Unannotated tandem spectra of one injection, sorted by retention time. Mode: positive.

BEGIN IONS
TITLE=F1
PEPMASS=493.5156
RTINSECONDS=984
269.111 13
381.258 100
382.258 22
383.177 4
END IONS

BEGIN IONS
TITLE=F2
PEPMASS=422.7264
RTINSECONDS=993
134.092 75
135.125 8
148.112 11
195.090 11
210.075 3
224.221 2
260.254 2
296.233 15
297.179 4
309.163 2
322.153 10
323.194 3
336.241 100
337.216 47
338.233 6
350.242 11
351.222 10
376.998 2
377.266 6
392.350 3
405.228 6
406.377 3
END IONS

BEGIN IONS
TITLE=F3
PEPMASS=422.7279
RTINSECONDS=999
120.123 2
134.091 32
135.073 3
148.093 12
162.153 3
195.082 2
296.230 6
322.245 11
336.241 100
337.256 36
338.224 5
350.230 8
351.287 5
378.219 3
END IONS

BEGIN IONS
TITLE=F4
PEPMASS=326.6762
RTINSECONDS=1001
184.193 4
185.804 2
186.210 100
186.933 3
271.124 4
END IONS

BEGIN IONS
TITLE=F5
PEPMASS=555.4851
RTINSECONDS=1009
270.164 31
311.244 48
327.140 98
330.116 29
371.210 100
375.335 29
406.167 31
425.492 31
449.345 31
450.170 30
478.444 28
479.147 32
511.184 36
512.268 75
519.422 27
527.291 26
528.299 31
536.180 31
537.298 27
538.281 42
538.443 28
545.303 54
END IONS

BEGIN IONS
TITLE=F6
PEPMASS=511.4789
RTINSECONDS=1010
256.289 28
283.146 100
284.179 26
327.106 38
335.178 18
339.178 18
353.135 24
361.245 27
367.023 27
377.206 17
383.459 23
421.429 28
437.380 17
454.211 34
465.552 27
467.264 43
476.100 19
483.424 30
493.185 25
494.178 21
494.682 49
495.282 81
END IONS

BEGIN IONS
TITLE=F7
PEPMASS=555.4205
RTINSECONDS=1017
256.072 20
257.136 18
271.178 23
301.116 20
311.101 28
311.264 36
318.022 22
327.244 100
371.078 67
371.390 18
449.183 40
487.272 24
493.215 30
496.274 17
510.264 19
511.257 76
512.304 18
519.198 49
527.310 26
536.412 32
537.230 37
539.349 56
END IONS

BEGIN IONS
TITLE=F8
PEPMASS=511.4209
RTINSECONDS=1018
198.115 23
211.178 30
240.078 34
256.182 24
257.086 21
283.100 100
284.139 36
294.061 44
327.083 98
327.175 20
384.173 23
404.173 50
405.211 42
409.361 24
455.222 22
467.263 50
474.275 20
475.178 23
492.353 43
493.367 46
495.284 83
496.091 20
END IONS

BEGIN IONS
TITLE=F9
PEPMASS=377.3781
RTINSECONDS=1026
155.107 9
157.149 12
159.067 12
170.911 8
183.059 22
185.132 16
195.070 19
197.081 13
211.094 16
213.108 8
223.166 16
227.126 10
249.198 9
251.128 47
252.095 9
253.130 34
265.105 10
283.216 15
293.152 100
294.185 24
297.217 20
307.212 26
END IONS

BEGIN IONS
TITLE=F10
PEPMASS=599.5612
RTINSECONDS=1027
226.980 28
270.084 22
295.155 27
342.273 22
343.107 55
344.179 21
347.190 29
371.213 100
413.210 40
436.477 26
439.306 25
449.308 22
489.335 23
521.209 29
555.073 39
555.239 18
562.612 24
565.509 39
580.535 21
581.323 25
581.555 22
583.462 23
END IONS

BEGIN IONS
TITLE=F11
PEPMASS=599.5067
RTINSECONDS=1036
301.178 34
343.261 35
347.096 60
371.205 91
391.178 30
399.008 40
402.242 37
415.135 100
434.266 37
467.130 40
511.139 33
530.586 35
533.267 31
535.514 45
537.300 30
539.376 38
544.419 36
553.327 34
553.960 42
557.359 77
580.510 80
583.198 51
END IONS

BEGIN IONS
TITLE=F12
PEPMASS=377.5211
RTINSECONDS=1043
155.103 5
183.139 10
185.102 5
195.126 6
197.135 6
209.113 5
211.097 6
213.126 7
237.147 6
251.162 36
252.169 14
253.178 24
254.137 6
269.213 9
279.184 6
283.199 15
293.191 100
294.206 18
297.223 15
307.209 20
308.210 6
335.251 7
END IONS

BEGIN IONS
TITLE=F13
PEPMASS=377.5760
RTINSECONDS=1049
155.080 6
183.084 10
185.120 6
195.100 7
199.157 9
213.106 8
223.147 12
225.143 7
227.130 10
237.157 9
251.132 58
252.122 13
253.165 19
254.112 7
269.230 10
279.181 7
283.180 14
284.232 6
293.166 100
294.197 21
297.195 14
307.214 23
END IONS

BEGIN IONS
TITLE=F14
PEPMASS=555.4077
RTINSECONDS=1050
298.274 26
325.320 20
327.163 58
328.129 22
371.169 86
377.321 23
390.375 19
449.184 22
463.309 23
487.023 21
493.300 18
509.359 19
511.207 52
512.213 22
513.294 24
521.412 100
528.301 18
536.426 19
537.041 42
537.373 38
538.462 56
545.147 18
END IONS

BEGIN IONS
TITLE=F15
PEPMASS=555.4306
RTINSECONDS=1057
270.206 41
284.212 31
327.138 48
371.186 52
390.772 22
405.148 23
446.240 21
454.740 21
455.296 28
463.085 23
467.347 20
511.133 51
513.111 31
513.294 23
514.312 26
521.363 93
521.544 24
535.574 25
536.458 100
537.470 52
538.333 45
539.323 34
END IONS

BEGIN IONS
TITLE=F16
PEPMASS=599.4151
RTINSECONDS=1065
341.085 25
412.274 22
518.163 22
543.300 26
554.335 36
555.144 32
555.359 30
556.180 21
558.080 21
562.330 23
575.623 35
576.984 21
578.016 24
579.372 33
580.299 100
580.567 70
581.219 40
581.547 83
582.368 37
583.389 23
591.147 21
597.575 26
END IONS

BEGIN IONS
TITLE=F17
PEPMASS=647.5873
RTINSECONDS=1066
235.008 12
273.034 4
291.102 21
311.036 3
329.123 13
329.302 3
330.093 3
337.158 5
347.124 17
367.089 4
385.241 38
386.160 13
423.242 6
441.262 100
442.266 28
443.182 3
535.273 8
591.384 49
592.355 16
593.383 4
643.237 4
645.323 9
END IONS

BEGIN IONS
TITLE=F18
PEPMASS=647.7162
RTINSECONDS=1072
235.047 11
273.058 6
291.136 16
292.063 4
311.136 3
329.129 17
330.147 4
347.175 15
348.191 5
385.194 39
386.214 9
403.177 4
423.169 3
441.252 100
442.208 24
479.227 4
535.344 8
536.288 4
591.361 40
592.313 22
603.430 3
628.575 3
END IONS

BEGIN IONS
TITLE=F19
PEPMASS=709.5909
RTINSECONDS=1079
375.213 3
447.211 3
516.397 2
566.428 3
571.166 4
572.208 2
607.324 11
608.302 4
631.381 8
653.311 18
654.206 10
655.295 4
662.530 2
663.409 37
664.010 3
664.361 16
679.203 3
689.476 2
692.419 3
693.304 100
694.336 38
695.323 52
END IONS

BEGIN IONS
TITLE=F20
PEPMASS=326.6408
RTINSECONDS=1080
139.147 4
145.053 3
157.022 4
186.195 100
200.896 4
209.178 12
221.061 8
232.879 8
238.900 2
251.084 13
263.022 3
265.241 4
288.710 4
296.959 3
302.306 3
304.834 3
308.364 2
308.866 2
310.209 4
310.990 4
322.803 5
END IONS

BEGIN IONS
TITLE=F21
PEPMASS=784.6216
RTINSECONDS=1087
291.147 39
499.084 27
528.459 27
547.085 39
568.147 30
613.485 39
614.618 57
656.647 29
685.611 31
735.053 34
743.897 27
747.553 52
753.335 35
763.246 32
763.861 31
764.357 100
765.467 37
767.372 35
769.990 32
773.402 31
776.561 35
779.865 39
END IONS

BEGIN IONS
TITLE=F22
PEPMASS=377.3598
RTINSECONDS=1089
145.107 12
153.084 7
154.936 7
157.073 13
158.101 7
171.049 10
173.178 7
183.046 7
196.172 9
197.123 28
211.140 8
212.210 6
248.991 6
251.123 100
252.162 11
253.201 24
263.144 6
277.058 6
293.194 36
294.201 12
307.204 15
320.178 6
END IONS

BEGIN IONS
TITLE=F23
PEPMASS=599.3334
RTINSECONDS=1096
275.225 30
283.178 20
327.178 23
412.105 23
480.209 21
487.209 26
488.303 22
493.365 28
499.492 27
507.867 22
524.773 24
530.058 20
538.235 25
544.649 22
555.144 27
555.991 25
561.725 39
580.603 100
581.209 25
581.581 37
582.420 28
583.329 20
END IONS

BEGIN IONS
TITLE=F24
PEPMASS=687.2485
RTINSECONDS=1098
326.868 19
423.121 21
430.088 16
431.004 41
467.303 19
474.459 20
555.194 25
589.315 25
627.125 18
639.060 21
640.705 22
641.184 23
643.297 38
644.512 26
650.033 16
650.511 30
658.428 22
667.524 33
668.339 33
668.593 100
669.565 50
670.596 26
END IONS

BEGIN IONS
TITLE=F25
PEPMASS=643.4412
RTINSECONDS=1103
196.116 53
388.022 37
483.678 30
533.866 35
538.304 30
544.702 37
546.027 33
550.899 51
571.148 54
575.522 100
581.473 46
588.540 40
595.910 43
597.080 36
599.239 91
601.362 89
603.803 31
605.991 46
617.366 37
623.893 52
625.647 93
628.422 75
END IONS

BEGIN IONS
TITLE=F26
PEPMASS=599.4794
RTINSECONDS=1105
256.991 33
262.178 23
467.152 26
499.224 30
513.697 33
523.671 34
545.959 36
551.665 31
554.935 24
555.174 100
557.927 45
558.447 24
567.209 22
570.679 23
577.508 44
578.083 46
579.170 25
580.516 23
581.274 23
582.268 35
588.022 25
589.959 29
END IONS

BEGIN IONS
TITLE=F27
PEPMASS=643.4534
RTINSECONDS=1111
301.084 37
337.116 34
423.155 45
542.621 100
558.991 47
563.410 46
566.459 40
567.638 35
581.385 54
587.710 35
595.552 51
599.301 88
600.220 38
600.619 33
608.220 41
612.728 36
621.242 32
626.739 44
631.928 97
632.553 48
634.272 35
635.157 35
END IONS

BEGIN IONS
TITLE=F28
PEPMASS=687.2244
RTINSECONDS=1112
361.876 53
395.866 26
429.959 26
522.146 30
587.478 45
587.996 45
597.486 25
606.446 37
613.054 30
631.741 28
635.209 38
637.303 32
641.525 31
643.310 68
651.055 30
663.407 34
665.647 26
667.692 42
668.350 100
678.411 26
678.655 38
678.959 25
END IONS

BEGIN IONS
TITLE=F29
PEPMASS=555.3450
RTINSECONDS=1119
300.961 30
362.877 73
399.170 28
414.053 23
420.928 25
455.213 66
457.397 30
465.748 31
479.663 62
493.275 26
493.552 29
493.916 32
494.147 32
509.686 30
510.159 31
510.772 23
511.335 100
526.813 27
537.984 33
539.084 26
544.147 89
552.784 97
END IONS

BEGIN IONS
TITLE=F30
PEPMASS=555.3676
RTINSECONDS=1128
336.270 74
361.800 100
362.865 47
399.109 48
434.150 67
465.779 59
467.185 58
475.976 63
492.355 56
494.713 61
496.789 70
510.905 50
511.210 55
513.675 49
519.068 63
523.823 71
525.265 83
527.135 46
528.084 57
531.588 48
537.941 75
552.702 80
END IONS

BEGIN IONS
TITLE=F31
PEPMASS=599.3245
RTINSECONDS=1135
375.835 87
454.303 39
467.147 55
481.053 67
500.194 73
517.301 42
532.648 53
536.678 42
537.337 40
543.585 57
550.397 47
551.849 85
552.880 47
553.024 38
553.729 41
554.034 46
557.240 80
577.160 100
578.473 55
579.714 64
581.707 38
596.897 38
END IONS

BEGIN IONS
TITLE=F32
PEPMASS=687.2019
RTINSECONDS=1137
361.878 24
572.050 46
587.838 25
599.170 21
613.463 58
638.825 20
640.041 100
641.088 35
641.951 53
642.192 20
643.341 52
645.292 26
654.583 31
662.148 22
662.386 43
667.817 34
668.013 29
668.307 67
669.103 38
670.213 23
676.619 31
678.203 47
END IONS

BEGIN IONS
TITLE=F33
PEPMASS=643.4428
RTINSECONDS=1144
213.084 58
309.865 31
330.161 82
359.897 58
361.959 65
408.272 50
411.084 27
496.491 40
526.147 69
528.180 38
556.084 43
557.179 82
563.248 23
565.678 88
575.523 63
581.280 30
595.724 100
599.178 24
603.022 88
604.741 72
634.678 53
635.037 29
END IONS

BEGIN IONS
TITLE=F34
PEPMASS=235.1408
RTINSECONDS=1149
120.954 3
131.083 5
136.959 20
159.053 11
161.053 17
163.178 7
173.088 44
189.073 51
191.096 100
191.990 4
193.028 8
193.179 5
207.053 14
217.011 37
END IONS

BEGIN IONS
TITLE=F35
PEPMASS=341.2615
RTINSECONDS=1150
109.056 26
112.116 88
116.861 42
121.149 40
135.054 36
144.991 71
157.053 32
159.115 42
163.084 57
173.084 58
194.180 100
195.177 30
211.085 84
247.299 57
265.140 62
271.022 60
285.188 57
286.084 75
296.148 44
297.241 31
325.335 100
329.035 31
END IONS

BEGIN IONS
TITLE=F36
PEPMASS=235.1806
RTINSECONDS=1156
105.008 11
135.114 10
161.051 7
163.210 7
164.928 8
173.097 23
175.991 8
189.151 62
191.041 54
192.833 4
193.085 31
198.812 7
217.143 100
END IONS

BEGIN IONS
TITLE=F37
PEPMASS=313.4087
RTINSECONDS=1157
101.053 43
103.077 30
109.077 100
121.084 80
125.053 24
132.959 35
137.116 52
139.053 48
168.895 12
201.091 64
239.086 78
239.272 42
240.021 22
245.959 37
256.116 62
257.195 85
257.980 4
267.147 25
286.348 21
294.267 10
296.348 41
END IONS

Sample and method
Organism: Fungi
Instrument: amaZon X
Preparation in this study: Crude extracts of fungal strains in pure culture analysed by UPLC-ESI-MS/MS on an amaZon X ion trap.
Study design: Crude extracts of many fungal strains isolated from plant root endosphere were profiled by UPLC-ESI-MS/MS for chemotaxonomy. Each run is a different strain in pure culture.
Sample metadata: method: UPLC-ESI-MS/MS, amaZon X; material: crude extract of pure fungal culture; setting: root endosphere isolate
Project: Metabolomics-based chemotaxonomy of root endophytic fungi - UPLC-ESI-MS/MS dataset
